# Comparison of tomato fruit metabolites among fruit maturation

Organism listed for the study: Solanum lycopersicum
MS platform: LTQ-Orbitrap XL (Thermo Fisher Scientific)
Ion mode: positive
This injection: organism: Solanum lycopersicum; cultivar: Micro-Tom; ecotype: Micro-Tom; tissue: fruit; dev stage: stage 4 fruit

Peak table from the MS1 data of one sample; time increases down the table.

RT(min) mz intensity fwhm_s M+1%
3.42 198.787 3.9e4 10 -
3.46 380.149 2.3e5 26 15
3.49 125.986 1.3e5 239 -
3.52 189.106 4.4e4 24 -
3.52 198.789 3.9e4 8 -
3.52 220.039 3.7e4 206 -
3.55 391.284 1.5e5 548 -
3.62 113.132 4.8e4 401 -
3.62 354.176 4.1e4 20 -
3.65 146.118 7.2e4 18 -
3.65 195.123 3.7e4 111 -
3.65 227.103 3.6e4 29 -
3.68 141.959 1.9e5 454 -
3.72 134.987 5.4e4 211 -
3.78 359.104 2.3e5 33 13
3.78 177.034 1.0e5 252 -
3.78 203.118 9.2e4 22 -
3.78 107.070 3.4e4 188 -
3.85 158.003 2.2e5 524 -
3.85 334.186 4.1e4 195 -
3.85 104.115 3.5e4 151 -
3.88 198.789 4.3e4 27 -
3.95 220.118 9.1e4 29 -
3.95 158.118 6.9e4 24 -
3.98 284.018 8.7e4 16 -
3.98 194.081 5.8e4 18 -
4.01 282.021 8.1e4 22 -
4.04 132.102 8.8e4 14 -
4.08 122.096 2.0e5 20 10
4.08 105.070 1.1e5 18 -
4.21 198.781 4.0e4 55 -
4.21 196.091 3.9e4 175 -
4.21 137.060 3.6e4 33 -
4.21 334.150 3.6e4 29 -
4.24 187.097 6.3e4 351 -
4.27 182.985 1.3e5 528 -
4.27 371.316 5.9e4 534 -
4.27 280.049 5.6e4 27 -
4.27 181.086 4.6e4 37 -
4.27 181.122 4.1e4 209 -
4.34 124.015 4.1e4 453 -
4.40 242.085 5.2e4 21 -
4.47 167.013 7.0e4 208 -
4.47 235.185 4.1e4 43 -
4.56 244.238 3.7e4 16 -
4.63 542.201 4.5e4 19 -
4.63 436.342 4.4e4 198 -
4.63 198.778 3.7e4 23 -
4.63 427.378 3.6e4 212 -
4.66 291.107 2.1e5 23 14
4.66 336.165 6.9e4 21 -
4.69 440.176 6.0e4 23 -
4.69 368.155 4.3e4 19 -
4.69 647.193 3.4e4 14 -
4.73 129.055 1.6e5 25 10
4.82 382.153 4.4e4 27 -
4.85 394.164 6.0e4 21 -
4.89 480.171 1.1e5 20 18
4.92 318.155 2.0e5 27 16
4.92 239.139 9.3e4 18 -
4.92 155.003 5.5e4 473 -
4.99 204.123 5.0e4 287 -
5.02 248.149 2.5e5 27 14
5.02 137.096 3.4e4 139 -
5.05 187.181 3.7e4 18 -
5.08 452.176 2.1e5 18 17
5.08 370.171 1.1e5 20 -
5.12 198.781 4.3e4 12 -
5.12 232.154 3.9e4 203 -
5.12 356.155 3.9e4 18 -
5.12 191.091 3.8e4 22 -
5.15 262.129 1.4e5 24 15
5.18 469.145 1.8e5 16 24
5.25 135.102 4.9e4 20 -
5.25 614.229 4.4e4 16 -
5.28 306.191 5.6e4 194 -
5.31 198.783 3.6e4 32 -
5.41 410.202 4.2e4 17 -
5.44 363.092 5.0e4 19 -
5.51 360.132 1.7e5 19 14
5.51 343.106 4.1e4 15 -
5.51 117.091 3.6e4 26 -
5.54 332.134 1.9e5 25 17
5.54 235.185 7.3e4 13 -
5.54 198.785 4.1e4 21 -
5.57 158.081 9.0e4 19 -
5.57 236.059 7.9e4 23 -
5.60 186.076 7.9e4 20 -
5.60 312.130 7.8e4 20 -
5.60 279.144 3.8e4 15 -
5.60 235.176 3.5e4 16 -
5.66 133.086 2.2e5 22 8
5.66 452.176 4.6e4 18 -
5.66 340.197 3.4e4 22 -
5.69 295.139 1.4e5 22 13
5.69 115.075 1.0e5 26 -
5.69 281.159 6.5e4 26 -
5.75 195.088 2.9e5 13 -
5.75 1146.754 3.9e4 191 -
5.81 143.107 5.9e4 18 -
